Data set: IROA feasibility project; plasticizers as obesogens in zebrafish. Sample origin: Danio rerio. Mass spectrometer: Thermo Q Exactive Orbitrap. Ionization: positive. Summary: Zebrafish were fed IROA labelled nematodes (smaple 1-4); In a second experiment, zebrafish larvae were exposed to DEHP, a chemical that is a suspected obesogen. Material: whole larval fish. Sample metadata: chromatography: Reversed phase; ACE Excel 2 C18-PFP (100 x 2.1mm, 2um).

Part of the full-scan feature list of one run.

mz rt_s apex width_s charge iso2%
702.861 39 9.5e4 1 - -
634.873 39 9.2e4 2 - -
164.930 39 8.6e4 3 - -
168.077 39 8.3e4 3 - -
650.848 39 8.2e4 1 - -
372.883 39 7.6e4 2 - -
440.870 39 7.1e4 2 - -
232.896 39 6.6e4 2 - -
718.837 39 6.4e4 1 - -
343.024 39 6.1e4 2 - -
185.068 39 5.7e4 2 - -
770.851 39 5.7e4 1 - -
193.131 39 5.2e4 3 - -
105.042 39 5.0e4 2 - -
786.827 39 4.7e4 1 - -
118.972 39 4.5e4 2 - -
160.968 39 4.5e4 1 - -
150.940 39 4.4e4 2 - -
838.836 39 4.0e4 1 - -
190.911 39 2.8e5 2 - -
394.873 39 1.7e5 2 - -
124.923 39 1.6e5 2 - -
326.885 39 1.5e5 2 - -
108.949 39 9.8e4 2 - -
274.873 39 9.2e4 2 - -
172.922 39 5.5e4 2 - -
79.990 39 5.1e4 2 - -
96.922 39 5.0e4 2 - -
530.846 39 4.7e4 2 - -
192.910 39 4.4e4 2 - -
598.838 39 4.4e4 1 - -
336.013 39 5.9e4 1 - -
98.000 39 4.1e4 3 - -
351.988 39 4.0e4 1 - -
320.869 39 3.9e4 2 - -
216.014 39 1.3e5 2 - -
164.920 39 1.2e5 1 - -
194.032 39 1.1e5 2 - -
268.027 39 7.8e4 1 - -
180.894 39 6.2e4 1 - -
170.032 39 3.9e4 2 - -
142.938 40 2.0e5 2 - -
120.003 40 9.8e4 1 - -
115.579 40 4.0e4 3 - -
277.077 40 1.2e5 1 - -
235.057 40 1.0e5 1 - -
219.082 40 9.5e4 1 - -
124.584 40 6.4e4 2 - -
180.903 40 5.3e4 2 - -
231.072 40 5.1e4 1 - -
218.936 40 3.6e4 1 - -
274.931 40 2.8e5 2 - -
142.948 40 2.5e5 3 - -
224.057 40 1.2e5 1 - -
239.069 40 1.0e5 2 - -
164.008 40 9.2e4 2 - -
158.922 40 7.0e4 2 - -
352.908 40 5.7e4 2 - -
290.905 40 5.1e4 2 - -
128.032 40 2.0e5 2 - -
196.954 40 1.8e5 2 - -
147.989 40 8.8e4 2 - -
287.032 40 7.3e4 2 - -
283.018 40 6.4e4 2 - -
134.561 40 5.1e4 1 - -
223.074 40 5.0e4 2 - -
153.555 40 3.9e4 2 - -
412.874 40 3.7e4 2 - -
171.025 41 2.5e5 1 - -
86.065 41 2.2e5 2 - -
161.128 41 2.1e5 2 - -
206.081 41 2.0e5 1 - -
136.482 41 1.9e5 2 - -
182.533 41 1.6e5 1 - -
157.074 41 1.3e5 2 - -
175.470 41 1.3e5 2 - -
133.544 41 1.2e5 2 - -
113.053 41 1.2e5 2 - -
150.535 41 1.1e5 2 - -
395.190 41 1.0e5 2 - -
156.995 41 9.3e4 2 - -
200.013 41 9.0e4 2 - -
129.576 41 8.7e4 2 - -
162.043 41 8.5e4 2 - -
186.101 41 8.5e4 2 - -
172.952 41 8.4e4 1 - -
334.897 41 8.0e4 2 1 -
143.051 41 7.5e4 2 - -
151.052 41 7.1e4 2 - -
164.957 41 6.7e4 1 - -
175.971 41 6.5e4 2 - -
180.029 41 6.1e4 1 - -
145.097 41 5.3e4 2 - -
262.139 41 5.2e4 2 - -
109.029 41 5.1e4 4 - -
373.208 41 5.1e4 1 - -
220.130 41 4.8e4 2 - -
234.957 41 4.7e4 2 - -
145.987 41 4.5e4 2 - -
347.953 41 4.3e4 2 - -
205.578 41 4.2e4 1 - -
166.465 41 3.9e4 2 - -
138.582 41 3.9e4 2 - -
286.025 41 3.7e4 2 - -
173.097 41 3.6e4 2 - -
176.116 41 2.8e5 2 - -
193.081 41 2.6e5 2 - -
269.975 41 2.1e5 2 - -
154.941 41 2.1e5 3 - -
155.043 41 1.9e5 2 - -
271.059 41 1.9e5 3 1 -
203.129 41 1.6e5 2 - -
151.087 41 1.5e5 2 - -
193.929 41 1.2e5 2 - -
131.064 41 1.1e5 2 - -
261.037 41 1.1e5 4 - -
128.006 41 1.0e5 2 - -
70.065 41 9.1e4 2 - -
323.032 41 7.8e4 2 - -
275.933 41 7.8e4 2 - -
234.939 41 7.6e4 2 - -
218.984 41 6.8e4 3 - -
284.078 41 6.4e4 1 - -
211.940 41 6.1e4 2 - -
314.904 41 6.0e4 1 - -
104.075 41 5.9e4 2 - -
252.917 41 5.7e4 2 - -
205.454 41 5.3e4 2 2 -
295.904 41 5.3e4 2 - -
191.999 41 5.2e4 2 - -
158.092 41 5.2e4 1 - -
257.955 41 4.9e4 2 - -
107.493 41 4.2e4 1 - -
112.006 41 4.0e4 4 - -
239.935 41 3.7e4 2 - -
176.980 41 3.5e4 3 - -
294.905 41 2.7e5 2 - -
148.004 41 2.3e5 2 - -
236.927 41 1.7e5 1 - -
136.931 41 1.6e5 3 - -
113.107 41 1.1e5 3 - -
121.012 41 1.0e5 3 - -
257.124 41 9.2e4 1 - -
223.963 41 8.2e4 3 - -
243.026 41 6.4e4 2 - -
100.988 41 6.2e4 2 - -
87.055 41 6.0e4 2 - -
217.959 41 5.7e4 3 - -
252.950 41 5.6e4 2 - -
241.974 41 4.1e4 2 - -
213.978 41 4.0e4 3 - -
156.961 41 3.8e4 2 - -
196.961 41 1.6e5 2 - -
216.062 41 1.6e5 2 - -
116.011 41 1.6e5 2 - -
329.942 41 1.5e5 2 1 -
227.113 41 9.2e4 2 - -
170.011 41 8.8e4 2 - -
176.962 41 8.3e4 2 - -
140.010 41 6.2e4 3 - -
258.924 41 6.0e4 2 - -
284.135 41 5.2e4 2 - -
407.918 41 5.2e4 2 - -
145.061 41 4.2e4 2 - -
232.166 41 4.1e4 1 - -
74.024 42 8.5e4 3 - -
200.947 42 5.7e4 3 - -
229.906 42 6.6e4 2 - -
163.071 42 2.4e5 3 - -
149.940 42 9.8e4 3 - -
170.091 42 9.5e4 1 - -
173.021 42 8.4e4 2 - -
190.003 42 5.5e4 3 - -
237.057 42 4.2e4 2 - -
131.930 42 1.5e5 3 - -
148.073 42 1.3e5 1 - -
101.071 42 1.2e5 3 - -
206.124 42 6.8e4 1 - -
220.093 42 5.4e4 3 - -
232.139 42 5.1e4 2 - -
74.060 43 2.6e5 4 - -
119.082 43 1.9e5 2 - -
186.999 43 1.3e5 2 - -
142.047 43 1.2e5 2 - -
174.953 43 1.1e5 3 - -
231.028 43 7.8e4 2 - -
287.027 43 4.9e4 2 - -
185.032 43 4.4e4 2 - -
269.018 43 2.7e5 2 - -
265.023 43 1.5e5 2 1 -
240.019 43 4.8e4 2 - -
190.082 43 4.8e4 4 - -
93.065 43 4.6e4 2 - -
76.076 43 4.3e4 2 - -
241.022 43 4.2e4 2 - -
246.156 43 3.6e4 1 - -
177.086 43 5.5e4 3 - -
219.026 43 4.2e4 2 - -
132.066 43 2.7e5 2 1 -
180.087 43 2.2e5 2 1 -
145.049 43 1.8e5 3 - -
85.028 43 1.8e5 3 - -
89.035 43 1.6e5 351 - -
127.039 43 1.5e5 3 - -
163.060 43 5.1e4 3 - -
119.018 43 4.5e4 2 - -
168.006 43 3.6e4 2 - -
130.526 44 1.8e5 2 - -
151.039 44 1.4e5 2 2 -
148.536 44 1.0e5 2 - -
140.033 44 7.9e4 2 - -
128.023 44 5.4e4 2 - -
152.037 44 4.9e4 2 - -
280.995 44 3.7e4 2 - -
167.092 44 6.6e4 2 - -
119.045 44 4.6e4 3 - -
285.119 44 4.4e4 3 - -
84.044 44 2.0e5 4 - -
97.514 44 3.9e4 2 - -
170.042 45 2.0e5 2 - -
234.108 45 1.1e5 2 - -
144.992 45 8.2e4 65 - -
284.105 45 5.8e4 2 - -
169.045 45 5.4e4 2 - -
157.537 45 5.2e4 2 - -
204.017 45 4.0e4 3 - -
121.072 45 2.8e5 2 - -
160.987 45 1.1e5 2 - -
142.976 45 1.1e5 2 - -
326.108 45 5.1e4 2 - -
149.057 45 4.4e4 3 - -
177.062 45 8.4e4 2 - -
184.003 45 7.5e4 2 - -
199.975 45 4.5e4 2 - -
261.119 45 4.5e4 3 - -
122.586 46 1.5e5 3 - -
188.035 46 1.4e5 2 - -
149.027 46 1.0e5 2 - -
198.084 46 6.4e4 2 - -
248.087 46 4.9e4 2 - -
102.091 46 4.5e4 9 - -
124.526 46 3.7e4 3 - -
150.112 46 1.6e5 2 - -
118.061 46 1.6e5 2 - -
164.109 46 5.7e4 2 - -
173.042 46 5.1e4 3 - -
95.523 46 2.9e5 2 - -
104.528 46 2.9e5 2 1 -
211.551 46 2.7e5 3 2 -
365.105 46 1.6e5 3 1 -
93.055 46 1.4e5 2 - -
207.098 46 1.4e5 3 - -
189.134 46 1.0e5 4 - -
112.028 46 9.9e4 2 - -
76.076 46 9.1e4 2 - -
107.031 46 7.8e4 2 - -
136.097 46 5.1e4 2 - -
75.044 46 4.9e4 3 - -
177.007 46 2.5e5 2 1 -
360.150 46 2.1e5 3 1 -
200.044 46 1.1e5 3 2 -
192.979 46 1.1e5 2 - -
204.097 47 5.3e4 5 - -
220.557 47 5.3e4 2 - -
237.062 47 4.1e4 2 - -
164.128 47 2.7e5 2 1 -
175.144 47 6.3e4 2 - -
168.990 47 3.8e4 2 - -
310.112 47 2.9e5 2 1 -
195.047 47 1.6e5 3 2 -
87.044 47 1.2e5 3 - -
143.579 47 1.2e5 2 - -
177.134 47 1.1e5 2 1 -
292.103 47 7.0e4 3 - -
356.075 47 6.4e4 3 - -
274.092 47 5.6e4 3 - -
152.584 47 5.2e4 2 - -
183.539 47 5.1e4 3 - -
102.536 47 4.7e4 6 - -
332.094 47 4.6e4 2 - -
218.113 47 3.8e4 2 - -
235.164 47 1.6e5 1 1 -
86.060 47 9.3e4 3 - -
134.117 47 6.1e4 2 - -
116.046 47 5.4e4 2 - -
97.968 47 3.9e4 310 - -
159.051 48 2.9e5 2 1 -
119.083 48 9.8e4 2 - -
137.527 48 9.3e4 2 - -
128.521 48 8.7e4 2 - -
79.520 48 8.6e4 6 - -
181.033 48 6.3e4 2 - -
273.120 48 3.9e4 1 - -
114.055 48 8.6e4 6 - -
205.081 48 4.2e4 3 - -
128.951 48 4.1e4 6 - -
82.022 48 3.8e4 16 - -
139.531 48 3.6e4 2 - -
92.522 48 1.7e5 7 - -
105.104 49 1.2e5 2 - -
198.062 49 3.7e4 2 - -
225.121 49 3.6e4 2 - -
191.102 49 1.5e5 2 1 -
243.183 49 7.2e4 2 - -
154.967 49 4.5e4 340 - -
115.086 49 1.2e5 2 - -
182.048 50 3.7e4 2 - -
204.171 50 9.3e4 4 - -
148.113 50 6.5e4 4 - -
142.962 50 6.1e4 301 - -
527.159 50 1.8e5 3 1 -
522.201 50 1.6e5 3 1 -
70.065 50 1.3e5 2 - -
325.113 50 1.3e5 4 1 -
138.052 50 9.8e4 2 - -
117.068 50 4.7e4 2 - -
81.014 50 5.8e4 26 - -
280.050 50 5.1e4 3 2 -
221.112 50 4.8e4 2 - -
298.113 50 4.2e4 2 - -
145.049 51 1.9e5 4 1 -
129.102 51 1.4e5 2 1 -
97.029 51 2.4e5 5 1 -
127.039 51 2.4e5 4 - -
85.028 51 1.9e5 4 1 -
272.566 51 1.8e5 3 - -
148.096 51 3.6e4 3 - -
200.044 51 1.1e5 2 2 -
196.081 51 1.0e5 2 - -
360.149 51 7.5e4 2 1 -
211.551 51 7.0e4 2 2 -
199.063 52 5.4e4 2 - -
147.076 52 1.4e5 2 - -
248.124 52 1.4e5 2 - -
191.038 52 4.8e4 2 - -
161.092 52 2.4e5 3 1 -
79.520 52 1.1e5 41 - -
112.062 53 8.9e4 3 - -
139.964 53 1.5e5 311 - -
117.102 53 1.3e5 3 - -
235.092 53 6.8e4 3 - -
274.157 53 6.3e4 3 - -
126.972 53 4.2e4 67 - -
216.029 53 4.0e4 2 - -
72.055 53 3.8e4 2 - -
288.147 53 2.1e5 2 1 -
285.127 53 2.0e5 2 1 -
263.146 53 1.9e5 1 1 -
136.092 53 1.8e5 2 - -
266.164 53 1.7e5 2 - -
170.032 53 1.6e5 3 - -
162.076 53 1.5e5 2 - -
106.086 53 1.3e5 2 - -
252.174 53 9.2e4 2 - -
173.051 53 8.0e4 3 - -
160.133 53 7.5e4 3 - -
269.183 53 5.6e4 2 - -
291.165 53 5.5e4 2 - -
175.107 53 4.6e4 3 - -
249.156 53 1.7e5 2 1 -
271.138 53 1.1e5 3 - -
139.067 53 8.5e4 4 - -
82.537 54 1.8e5 10 - -
214.051 54 4.3e4 2 - -
82.026 54 1.7e5 24 - -
116.107 54 7.6e4 3 - -
91.524 54 6.3e4 67 - -
205.081 54 5.0e4 3 - -
76.076 54 3.6e4 2 - -
90.092 55 1.6e5 2 - -
196.072 55 7.3e4 6 - -
253.127 55 3.6e4 1 - -
117.085 55 2.2e5 2 - -
136.048 55 2.0e5 4 - -
191.102 55 1.6e5 2 1 -
119.081 55 4.9e4 18 - -
152.022 55 4.7e4 3 - -
353.090 55 4.7e4 6 2 -
160.102 55 3.6e4 3 - -
171.027 56 9.6e4 3 - -
127.072 56 1.0e5 2 - -
205.118 56 5.8e4 3 - -
184.094 56 4.5e4 3 - -
193.989 57 7.4e4 108 - -
162.008 57 1.2e5 25 - -
101.034 57 4.1e4 18 - -
127.050 57 3.7e4 3 - -
140.043 57 5.5e4 2 - -
136.041 57 3.7e4 3 - -
138.055 58 8.6e4 3 - -
160.037 58 4.8e4 2 - -
185.023 58 3.6e4 26 - -
219.098 58 5.4e4 3 - -
166.102 58 3.7e4 3 - -
169.541 58 4.3e4 3 - -
282.117 59 2.1e5 3 1 -
203.052 59 1.1e5 3 - -
181.049 59 6.7e4 2 2 -
180.990 60 9.2e4 330 - -
83.022 60 2.6e5 14 - -
